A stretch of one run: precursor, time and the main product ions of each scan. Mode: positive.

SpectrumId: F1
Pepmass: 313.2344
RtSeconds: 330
m_z: [313.2361, 311.1536, 295.7952, 293.1731, 292.6912, 263.0223, 262.0375, 255.1594, 247.0818, 244.1227, 185.1453, 177.0532, 161.0913, 149.0580, 139.1074, 139.0755, 107.0846, 105.0351]
int: [100, 10, 8, 7, 8, 4, 10, 5, 9, 5, 5, 8, 7, 23, 5, 9, 5, 12]

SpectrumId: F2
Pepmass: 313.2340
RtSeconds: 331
m_z: [313.2343, 298.0844, 295.0836, 289.0867, 271.0169, 270.2781, 265.2451, 261.8669, 259.0612, 222.9877, 199.0579, 149.1342, 149.0575, 149.0271, 147.1190, 141.9207, 107.0849, 88.0736]
int: [100, 6, 10, 6, 6, 6, 11, 7, 6, 6, 8, 6, 46, 7, 6, 5, 5, 6]

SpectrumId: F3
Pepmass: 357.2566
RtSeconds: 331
m_z: [357.2609, 355.2358, 355.2047, 339.2401, 338.1463, 335.2109, 320.8177, 320.0282, 312.8107, 304.9577, 301.1447, 281.0224, 279.9876, 220.8839, 204.8927, 135.1116, 135.0129, 79.0553]
int: [100, 4, 5, 4, 6, 8, 8, 8, 5, 5, 8, 7, 6, 6, 5, 7, 6, 8]

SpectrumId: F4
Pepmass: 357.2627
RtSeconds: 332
m_z: [357.2602, 355.1524, 353.1144, 343.3113, 332.1567, 332.0177, 327.6605, 323.1577, 313.2008, 305.1848, 292.8725, 287.0816, 228.9744, 220.9240, 208.1802, 141.0345, 134.9935, 103.0374]
int: [100, 8, 10, 11, 7, 10, 8, 8, 10, 8, 12, 8, 7, 9, 10, 8, 8, 9]

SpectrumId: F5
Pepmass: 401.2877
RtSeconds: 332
m_z: [401.2916, 399.3158, 399.1876, 362.9906, 357.1473, 343.8384, 336.9761, 305.9915, 287.6820, 278.0582, 264.1843, 245.9858, 226.0914, 205.9678, 202.9944, 169.0024, 134.0945, 133.1010]
int: [100, 9, 9, 8, 9, 11, 8, 10, 9, 9, 8, 9, 8, 7, 8, 8, 8, 9]

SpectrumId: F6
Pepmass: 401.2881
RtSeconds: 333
m_z: [401.2884, 399.3066, 379.7508, 364.4081, 358.1535, 354.0193, 341.2285, 340.0291, 284.9160, 269.9175, 265.9410, 261.0473, 256.1510, 250.2579, 213.0435, 191.0317, 179.0171, 177.9844]
int: [100, 12, 8, 8, 7, 7, 8, 6, 8, 7, 7, 9, 8, 8, 7, 8, 9, 7]

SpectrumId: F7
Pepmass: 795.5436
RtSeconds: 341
m_z: [795.5467, 792.5889, 760.6116, 734.2514, 688.6902, 666.9946, 623.8066, 539.6983, 538.5121, 536.4969, 453.5164, 385.2044, 326.3214, 253.9700, 199.1268, 184.0714, 179.0301, 139.0716]
int: [100, 5, 2, 2, 2, 2, 2, 2, 3, 3, 2, 2, 2, 2, 2, 2, 2, 2]

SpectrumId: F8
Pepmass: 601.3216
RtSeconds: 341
m_z: [595.1737, 584.1516, 583.3235, 581.2859, 569.1073, 567.1338, 447.4673, 421.2697, 366.2681, 342.3138, 341.3901, 341.3043, 318.8234, 286.2871, 251.0003, 155.0108, 152.1182, 109.0256]
int: [12, 9, 10, 7, 7, 8, 6, 10, 6, 39, 8, 100, 6, 6, 7, 17, 7, 6]

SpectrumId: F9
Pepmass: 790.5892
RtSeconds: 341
m_z: [787.6589, 747.0514, 745.9657, 686.0075, 684.7785, 672.1657, 561.8889, 551.3785, 551.2026, 449.0948, 344.1446, 339.2395, 336.9297, 192.9011, 184.0748, 181.1576, 132.9891, 117.0921]
int: [52, 43, 44, 44, 48, 46, 44, 43, 46, 48, 46, 44, 54, 41, 100, 44, 61, 50]

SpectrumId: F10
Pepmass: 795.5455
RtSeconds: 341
m_z: [795.5483, 791.6082, 773.0222, 737.5035, 731.1042, 667.0647, 661.0208, 656.9753, 538.5311, 538.4977, 499.2330, 455.9603, 294.2252, 251.1939, 203.0548, 168.9473, 138.0543, 124.0452]
int: [100, 2, 2, 3, 2, 2, 2, 2, 4, 3, 2, 2, 2, 2, 2, 2, 3, 2]

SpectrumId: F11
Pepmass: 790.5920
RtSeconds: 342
m_z: [790.5899, 757.0815, 692.0125, 663.7046, 661.2211, 592.3595, 576.0965, 517.0067, 477.1691, 456.6620, 453.2057, 331.0241, 329.0758, 255.0812, 233.1762, 221.0357, 184.0740, 167.0445]
int: [100, 27, 31, 30, 25, 25, 29, 33, 25, 29, 25, 34, 34, 35, 25, 29, 77, 29]

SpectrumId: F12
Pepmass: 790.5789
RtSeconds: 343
m_z: [790.5781, 769.3375, 758.0217, 752.4499, 707.2954, 701.3747, 682.9517, 661.0441, 605.9506, 555.0220, 324.2915, 278.9634, 247.9494, 219.0035, 175.1288, 138.0569, 117.0901, 87.0400]
int: [80, 62, 85, 80, 92, 73, 75, 100, 75, 62, 58, 80, 67, 70, 65, 58, 58, 67]

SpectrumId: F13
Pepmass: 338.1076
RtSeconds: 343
m_z: [336.2238, 334.8527, 334.0127, 330.9187, 328.1098, 317.0565, 313.2220, 310.9755, 305.0322, 298.3144, 278.8879, 250.9722, 250.9092, 241.0400, 237.0081, 201.0173, 81.0676]
int: [68, 58, 100, 65, 68, 74, 55, 87, 55, 77, 84, 71, 65, 65, 55, 94, 71]

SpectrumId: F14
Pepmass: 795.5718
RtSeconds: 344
m_z: [793.5153, 755.9390, 697.3791, 697.1572, 669.0126, 640.2543, 539.5200, 538.5267, 495.0265, 494.9499, 437.2544, 369.8211, 366.1440, 302.8110, 299.1181, 251.0301, 204.0882, 136.0780]
int: [69, 64, 77, 77, 69, 62, 100, 62, 59, 59, 74, 85, 77, 79, 62, 72, 62, 59]

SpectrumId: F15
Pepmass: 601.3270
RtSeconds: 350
m_z: [591.5280, 584.3218, 583.3411, 572.0196, 566.3341, 565.3545, 547.1088, 507.8866, 468.2354, 446.7104, 421.9343, 350.2913, 343.3177, 342.3036, 341.3058, 335.0771, 299.0580, 87.0395]
int: [6, 7, 13, 6, 6, 6, 5, 6, 6, 5, 6, 6, 10, 23, 100, 10, 6, 6]

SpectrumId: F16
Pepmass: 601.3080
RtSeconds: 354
m_z: [585.3270, 583.3467, 578.2866, 566.3204, 543.8998, 421.3041, 421.2743, 414.7989, 377.0841, 342.3067, 341.3565, 341.3059, 335.0854, 199.7860, 155.0108, 154.9395, 110.1044, 85.1004]
int: [10, 7, 13, 11, 7, 7, 10, 7, 7, 43, 8, 100, 11, 8, 10, 8, 9, 8]

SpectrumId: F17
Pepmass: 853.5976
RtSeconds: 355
m_z: [853.5883, 851.9461, 826.9679, 791.9984, 779.4648, 643.8423, 642.0710, 583.0369, 462.4017, 458.2538, 449.2133, 423.0419, 366.9376, 233.1709, 233.1010, 217.9778, 140.0716, 113.0616]
int: [100, 7, 7, 7, 5, 5, 8, 7, 6, 5, 5, 5, 5, 5, 7, 5, 6, 5]

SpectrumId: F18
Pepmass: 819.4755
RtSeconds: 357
m_z: [817.6970, 806.1189, 746.4084, 685.1232, 615.0782, 560.5078, 455.7720, 423.2159, 422.2327, 421.2367, 321.1326, 267.0802, 222.0672, 195.0206, 184.0731, 168.9914, 145.0070, 136.9200]
int: [8, 8, 7, 7, 10, 7, 9, 10, 44, 100, 9, 7, 8, 10, 47, 8, 8, 8]

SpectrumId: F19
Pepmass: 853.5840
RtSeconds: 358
m_z: [853.5912, 851.5300, 800.7134, 775.3764, 775.0223, 748.7474, 713.4765, 707.5317, 683.6692, 571.2485, 515.8338, 319.2571, 307.9493, 256.0132, 245.0844, 209.9274, 200.1043, 86.0973]
int: [100, 5, 7, 5, 9, 4, 7, 5, 6, 6, 5, 6, 5, 5, 4, 4, 5, 6]

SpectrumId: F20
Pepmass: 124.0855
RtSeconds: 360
m_z: [124.0854, 120.9877, 118.9586, 116.9697, 113.9632, 105.1444, 102.9683, 99.9462, 84.0472]
int: [100, 9, 9, 7, 9, 5, 10, 8, 8]

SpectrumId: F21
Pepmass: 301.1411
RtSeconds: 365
m_z: [301.1422, 299.3597, 299.2455, 299.1431, 288.1600, 286.2115, 285.1293, 282.2806, 280.2420, 276.9537, 276.0823, 274.9067, 273.0305, 245.0776, 149.1343, 141.1294, 81.0700, 77.0069]
int: [100, 8, 7, 7, 7, 6, 7, 8, 11, 8, 12, 12, 9, 12, 8, 10, 8, 13]

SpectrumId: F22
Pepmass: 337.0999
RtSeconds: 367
m_z: [335.2213, 316.1776, 314.2128, 279.0966, 277.8860, 257.2787, 243.0310, 240.0332, 231.0913, 227.0617, 208.1294, 193.1985, 181.0092, 147.0334, 133.0849]
int: [38, 34, 61, 41, 82, 41, 39, 38, 36, 41, 55, 55, 100, 55, 68]

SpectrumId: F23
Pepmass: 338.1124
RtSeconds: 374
m_z: [336.1191, 335.0198, 328.6825, 315.0965, 314.2041, 312.8802, 296.1533, 287.9554, 274.9034, 268.9317, 248.1346, 225.0397, 199.9597, 192.9893, 173.1296, 135.1044, 81.0705]
int: [14, 22, 33, 27, 20, 14, 20, 100, 18, 23, 25, 16, 29, 19, 16, 14, 29]

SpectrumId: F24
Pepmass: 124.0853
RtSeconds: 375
m_z: [124.0856, 119.0312, 117.9564, 84.9590, 84.0437]
int: [100, 7, 8, 6, 8]

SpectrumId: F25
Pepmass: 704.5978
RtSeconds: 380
m_z: [623.0784, 574.9958, 569.3948, 566.5493, 548.5558, 531.2431, 522.8177, 513.1082, 471.0134, 465.2435, 423.1712, 415.1664, 321.2219, 206.9540, 185.0755, 184.0723, 125.0035, 117.0771]
int: [4, 6, 5, 16, 5, 8, 5, 4, 4, 4, 4, 6, 4, 5, 13, 100, 5, 6]

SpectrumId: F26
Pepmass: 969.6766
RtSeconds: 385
m_z: [969.6754, 923.6387, 918.1069, 903.1985, 662.1000, 599.0007, 484.3333, 441.2550, 412.8685, 408.6819, 385.1096, 373.9082, 364.8629, 340.0782, 286.9243, 282.2750, 264.2697, 197.1281]
int: [100, 10, 7, 9, 10, 8, 7, 7, 9, 10, 8, 7, 9, 8, 7, 12, 14, 8]

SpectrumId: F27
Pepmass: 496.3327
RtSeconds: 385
m_z: [496.3345, 493.8224, 470.7843, 429.7789, 429.0270, 415.4651, 403.3855, 353.2981, 350.1541, 313.2721, 255.0571, 225.1122, 218.9356, 187.1346, 186.1298, 136.9995, 89.0635, 88.0389]
int: [100, 16, 9, 7, 8, 7, 7, 11, 7, 10, 7, 7, 7, 12, 14, 7, 7, 7]

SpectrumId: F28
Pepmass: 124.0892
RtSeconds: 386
m_z: [124.0878, 120.9819, 97.0750]
int: [100, 14, 5]

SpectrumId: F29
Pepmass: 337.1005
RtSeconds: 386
m_z: [337.1052, 328.9579, 319.2230, 316.9982, 299.0288, 290.9372, 264.2468, 245.9480, 229.7848, 213.1307, 188.0908, 172.0816, 125.0314]
int: [100, 5, 11, 7, 6, 6, 5, 4, 11, 10, 7, 8, 6]

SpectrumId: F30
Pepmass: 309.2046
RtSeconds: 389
m_z: [309.2029, 307.1482, 296.6960, 272.8786, 263.2416, 247.0641, 245.2274, 236.0891, 233.1814, 220.9638, 191.0669, 181.1550, 181.0472, 137.0130, 135.1167, 133.1015, 105.0659, 80.9465]
int: [100, 8, 7, 7, 6, 8, 6, 7, 9, 7, 7, 7, 5, 9, 7, 8, 7, 5]

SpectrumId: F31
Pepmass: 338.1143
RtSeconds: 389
m_z: [336.2104, 331.1955, 317.0091, 312.1820, 303.1949, 293.1704, 288.1142, 287.8849, 240.1379, 215.8901, 191.0773, 183.9084, 165.1572, 162.0987, 88.0897]
int: [62, 60, 40, 65, 57, 90, 100, 62, 75, 95, 65, 82, 48, 45, 80]

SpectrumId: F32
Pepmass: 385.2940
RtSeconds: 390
m_z: [385.2906, 371.1102, 367.0353, 361.3360, 352.1417, 343.2162, 325.3228, 281.1564, 253.0059, 251.2510, 239.1143, 218.0882, 163.0729, 161.0841, 137.1327, 125.1309, 116.0000, 102.0752]
int: [100, 6, 5, 6, 5, 7, 5, 5, 8, 7, 5, 6, 7, 6, 6, 5, 6, 5]

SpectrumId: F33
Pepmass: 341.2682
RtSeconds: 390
m_z: [341.2667, 339.2236, 339.1908, 339.1129, 323.2432, 320.1362, 279.0970, 275.0308, 238.0300, 220.9440, 207.2142, 184.0702, 162.9440, 154.9462, 147.0467, 133.1038, 121.1017, 109.1030]
int: [100, 19, 6, 14, 6, 9, 8, 9, 7, 7, 6, 6, 9, 8, 7, 8, 11, 9]

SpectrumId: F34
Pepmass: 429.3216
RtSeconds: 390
m_z: [429.3218, 407.0578, 381.9033, 378.9846, 372.3209, 333.8969, 325.9179, 324.3152, 314.3490, 310.9966, 279.0042, 271.1530, 240.9461, 203.0789, 110.1084, 90.9751, 86.0281, 85.0283]
int: [100, 7, 8, 7, 10, 7, 7, 9, 7, 6, 7, 8, 10, 11, 8, 9, 8, 10]

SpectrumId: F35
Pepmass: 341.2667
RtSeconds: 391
m_z: [341.2643, 339.3005, 339.1307, 325.1573, 319.1046, 301.1423, 299.9522, 288.1285, 253.1475, 250.2707, 240.9558, 231.9261, 205.9476, 184.0724, 137.0037, 126.0236, 99.0851, 91.0418]
int: [100, 7, 4, 8, 7, 5, 4, 4, 6, 4, 7, 8, 5, 7, 8, 5, 8, 7]

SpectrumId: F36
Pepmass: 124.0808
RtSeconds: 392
m_z: [124.0870, 124.0615, 124.0377, 123.0917]
int: [100, 10, 5, 12]

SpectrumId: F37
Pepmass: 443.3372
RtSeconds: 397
m_z: [443.3368, 440.9453, 424.8223, 420.0632, 384.1681, 373.9541, 357.0080, 331.3144, 320.1479, 312.0943, 281.1060, 279.1042, 276.9078, 261.9998, 260.0887, 186.0781, 156.9935, 120.0799]
int: [100, 5, 7, 6, 7, 9, 6, 5, 5, 5, 5, 5, 6, 4, 5, 4, 7, 6]

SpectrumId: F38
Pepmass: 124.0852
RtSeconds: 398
m_z: [124.0875, 124.0355, 123.9624, 123.0911, 123.0531]
int: [100, 3, 3, 12, 7]

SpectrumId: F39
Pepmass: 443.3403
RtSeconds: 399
m_z: [441.3239, 441.2637, 425.1640, 420.3149, 419.7910, 401.2421, 388.1604, 382.7561, 370.2433, 353.9052, 320.2644, 293.0063, 261.0046, 259.1321, 254.8296, 167.0040, 148.0577, 130.0462]
int: [88, 100, 37, 33, 54, 32, 39, 42, 37, 33, 33, 30, 47, 40, 32, 46, 32, 44]

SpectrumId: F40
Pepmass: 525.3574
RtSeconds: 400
m_z: [525.3525, 522.3119, 474.1941, 424.8869, 372.1866, 353.3057, 341.3060, 339.2808, 291.0568, 281.9970, 251.9452, 184.0738, 175.1400, 128.9469, 106.0494, 104.1092, 88.0412, 88.0243]
int: [100, 10, 8, 8, 16, 10, 68, 24, 8, 10, 10, 23, 13, 11, 16, 8, 15, 10]

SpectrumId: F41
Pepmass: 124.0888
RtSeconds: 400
m_z: [124.0854, 112.0345, 100.9419, 81.8968]
int: [100, 8, 5, 8]

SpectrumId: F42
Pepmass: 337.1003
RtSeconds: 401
m_z: [335.2563, 327.2477, 319.2321, 285.0305, 239.2331, 212.8386, 202.1632, 151.0949]
int: [61, 61, 74, 55, 76, 100, 58, 71]

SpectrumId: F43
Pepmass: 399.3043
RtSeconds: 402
m_z: [397.2152, 382.9855, 381.2650, 366.7511, 287.1417, 264.2773, 244.9091, 239.2442, 212.9974, 199.0466, 175.0925, 171.0327, 166.0609, 164.0774, 144.1064, 133.1029, 106.0500, 81.0697]
int: [60, 48, 100, 52, 52, 50, 54, 54, 48, 50, 63, 37, 67, 42, 40, 60, 54, 50]

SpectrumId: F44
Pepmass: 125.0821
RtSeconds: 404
m_z: [125.0815, 120.9812, 115.9624, 108.0597, 102.9702, 84.9596, 84.0438]
int: [89, 24, 43, 17, 73, 100, 18]

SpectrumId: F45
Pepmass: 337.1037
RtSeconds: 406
m_z: [337.1085, 326.2535, 303.0516, 281.2796, 279.1293, 278.9534, 265.9045, 252.0034, 230.1258, 221.0702, 220.0611, 207.1696, 103.9738, 97.1013, 79.0536]
int: [100, 6, 8, 3, 5, 4, 3, 8, 5, 4, 4, 4, 6, 4, 6]

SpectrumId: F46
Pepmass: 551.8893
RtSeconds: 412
m_z: [550.2008, 549.3267, 516.3181, 505.3339, 463.1937, 421.1138, 420.3693, 389.2556, 378.4144, 260.0420, 251.1048, 251.0388, 248.1422, 224.1662, 215.1455, 186.1252, 179.0914, 117.0932]
int: [44, 31, 45, 44, 31, 32, 43, 40, 32, 32, 34, 38, 39, 32, 38, 44, 31, 100]

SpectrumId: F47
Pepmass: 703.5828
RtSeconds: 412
m_z: [703.5756, 701.5411, 685.5961, 666.5609, 643.5126, 566.5542, 566.4885, 563.5221, 476.1207, 397.3784, 286.9615, 266.3181, 220.0261, 185.0758, 184.0739, 184.0193]
int: [17, 3, 3, 2, 3, 9, 2, 2, 2, 3, 2, 3, 3, 10, 100, 2]

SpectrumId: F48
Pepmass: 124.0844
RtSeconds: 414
m_z: [124.0870, 107.0592, 96.0796, 93.9174]
int: [100, 12, 4, 5]

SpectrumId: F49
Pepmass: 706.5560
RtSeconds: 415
m_z: [706.5576, 704.5756, 703.5814, 567.5445, 566.5560, 363.1219, 335.8604, 264.2690, 204.0889, 186.0788, 185.0762, 184.0727, 138.0558, 124.9985, 107.9619, 99.9708, 97.1005, 86.1003]
int: [7, 5, 20, 3, 11, 3, 3, 3, 13, 4, 6, 100, 3, 12, 3, 3, 3, 3]

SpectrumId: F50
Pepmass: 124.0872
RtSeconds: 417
m_z: [124.0880, 124.0507, 123.0934]
int: [100, 4, 17]

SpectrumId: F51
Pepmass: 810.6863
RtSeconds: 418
m_z: [807.6318, 807.5779, 806.5624, 793.6863, 792.6786, 631.6428, 631.6091, 630.6198, 613.6061, 553.5385, 552.5466, 265.2867, 264.2717, 252.2665, 216.9249, 184.0739, 179.0310, 128.0153]
int: [10, 9, 12, 20, 36, 9, 8, 8, 9, 13, 49, 8, 66, 8, 8, 100, 11, 8]

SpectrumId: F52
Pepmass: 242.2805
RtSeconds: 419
m_z: [242.2829, 219.9838, 97.9945]
int: [100, 4, 6]

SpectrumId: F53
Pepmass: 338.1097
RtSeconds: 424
m_z: [321.3557, 291.8727, 216.9666, 209.9067, 184.0741, 177.9873, 151.0940, 143.0123, 83.0810]
int: [90, 59, 69, 100, 62, 93, 62, 59, 93]

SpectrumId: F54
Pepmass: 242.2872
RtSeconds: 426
m_z: [222.0079, 199.0745, 85.1008]
int: [100, 53, 71]

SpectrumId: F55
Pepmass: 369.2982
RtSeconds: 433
m_z: [369.2985, 339.2592, 330.7589, 329.0818, 324.3255, 311.1439, 300.9851, 287.1560, 262.8668, 239.2408, 220.1404, 196.8580, 179.1054, 168.9715, 161.1316, 139.0733, 121.1060, 85.0284]
int: [100, 9, 9, 10, 7, 6, 6, 6, 9, 7, 7, 7, 6, 8, 5, 10, 7, 9]

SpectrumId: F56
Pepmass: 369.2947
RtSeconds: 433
m_z: [367.2719, 357.2323, 340.2234, 339.2115, 332.2213, 324.3307, 312.1610, 251.0250, 235.0475, 211.1338, 189.1575, 156.9400]
int: [61, 73, 41, 100, 63, 46, 39, 49, 49, 51, 39, 49]

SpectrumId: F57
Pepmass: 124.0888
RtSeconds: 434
m_z: [124.0869, 109.0525, 97.0756, 83.0621]
int: [100, 2, 3, 3]

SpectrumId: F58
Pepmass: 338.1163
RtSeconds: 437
m_z: [336.2761, 336.2280, 308.0816, 302.0260, 278.8939, 259.2471, 259.2114, 253.0758, 236.2386, 214.8675, 212.8763, 208.0989, 204.8870, 184.8948, 135.0010, 95.0837]
int: [50, 63, 66, 84, 50, 100, 94, 66, 59, 81, 63, 75, 78, 63, 75, 66]

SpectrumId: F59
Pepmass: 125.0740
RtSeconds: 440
m_z: [125.0747, 84.9539, 83.0590]
int: [100, 18, 25]

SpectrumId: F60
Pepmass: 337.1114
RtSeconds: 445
m_z: [335.1942, 334.8208, 318.1146, 293.1046, 276.2766, 252.9797, 239.0219, 229.0103, 219.0601, 169.0295, 135.0154]
int: [100, 52, 43, 35, 63, 91, 54, 72, 48, 61, 48]

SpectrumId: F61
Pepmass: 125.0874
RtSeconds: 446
m_z: [125.0859, 102.9669]
int: [100, 26]

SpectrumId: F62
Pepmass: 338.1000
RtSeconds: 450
m_z: [338.1037, 301.1668, 292.1404, 280.3025, 256.1239, 255.0805, 252.0959, 187.0231, 184.8885, 181.1603, 159.9662, 139.0992, 83.0840, 80.9475]
int: [100, 30, 23, 30, 42, 22, 36, 39, 35, 32, 23, 30, 29, 71]

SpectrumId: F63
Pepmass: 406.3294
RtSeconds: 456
m_z: [406.3339, 363.1590, 362.3294, 360.3255, 360.2348, 344.2206, 282.9769, 253.1395, 243.1792, 200.9436, 195.1080, 184.0757, 182.0672, 171.0090, 107.9647]
int: [100, 5, 5, 7, 4, 4, 7, 4, 6, 7, 5, 11, 6, 4, 6]

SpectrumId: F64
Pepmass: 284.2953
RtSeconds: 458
m_z: [284.2986, 282.1344, 273.2635, 261.9008, 243.1384, 240.9682, 169.0289, 167.1078, 158.1364, 157.1219, 147.0473, 139.1161, 135.1189, 111.0758, 109.1019, 107.0861, 98.1035, 97.1004]
int: [100, 3, 4, 4, 3, 3, 3, 5, 4, 5, 4, 5, 4, 3, 3, 3, 3, 4]

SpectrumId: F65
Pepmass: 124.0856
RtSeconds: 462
m_z: [124.0866, 115.9608, 83.0608]
int: [100, 3, 2]

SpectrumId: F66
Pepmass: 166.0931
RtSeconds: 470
m_z: [166.0968, 148.0827, 126.0730, 124.0876, 124.0480, 123.0929, 115.9649, 84.0471, 83.0598]
int: [97, 12, 6, 100, 5, 4, 8, 5, 7]

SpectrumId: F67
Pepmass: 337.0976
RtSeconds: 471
m_z: [337.1016, 335.3067, 326.9045, 321.1832, 289.2232, 279.0983, 278.1850, 182.9446, 176.1369, 165.1261, 161.1210, 121.0962, 80.9461]
int: [100, 4, 5, 7, 4, 6, 7, 4, 5, 4, 4, 5, 4]

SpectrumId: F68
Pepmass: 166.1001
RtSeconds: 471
m_z: [166.0971, 149.0846, 147.0912, 125.0708, 124.0867, 123.0797, 123.0538, 121.9724, 120.0802, 85.0388, 84.9586, 82.0263, 80.9455]
int: [100, 10, 12, 7, 86, 6, 8, 5, 10, 6, 6, 6, 7]

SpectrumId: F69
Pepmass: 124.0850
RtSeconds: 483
m_z: [124.0858, 116.9650, 115.9598, 83.0607]
int: [100, 2, 1, 3]

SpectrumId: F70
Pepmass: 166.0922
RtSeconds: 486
m_z: [149.0807, 148.0869, 125.0714, 124.0861, 121.0765, 107.0609, 84.0441, 83.0625]
int: [14, 26, 48, 100, 18, 17, 34, 19]

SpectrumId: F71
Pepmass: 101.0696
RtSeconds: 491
m_z: [101.0699, 88.9935, 88.0067]
int: [100, 5, 8]

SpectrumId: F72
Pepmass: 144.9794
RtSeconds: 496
m_z: [144.9825, 131.9614, 123.9636, 122.9681, 121.9658, 85.0366, 74.9512]
int: [41, 8, 10, 4, 100, 4, 6]

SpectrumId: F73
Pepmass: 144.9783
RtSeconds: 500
m_z: [135.9729, 131.9610, 123.9622, 121.9653, 104.0445, 103.0498, 85.0400]
int: [5, 13, 7, 100, 10, 4, 9]

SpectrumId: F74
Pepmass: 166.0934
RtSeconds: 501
m_z: [166.0969, 150.0618, 148.0878, 125.0809, 124.9596, 124.0869, 124.0658, 123.0910]
int: [100, 3, 5, 13, 3, 67, 5, 4]

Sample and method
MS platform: impact
Sample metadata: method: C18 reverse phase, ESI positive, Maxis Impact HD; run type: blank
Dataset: Malawi Legume Study
Keywords: Stool, metabolomics
MassIVE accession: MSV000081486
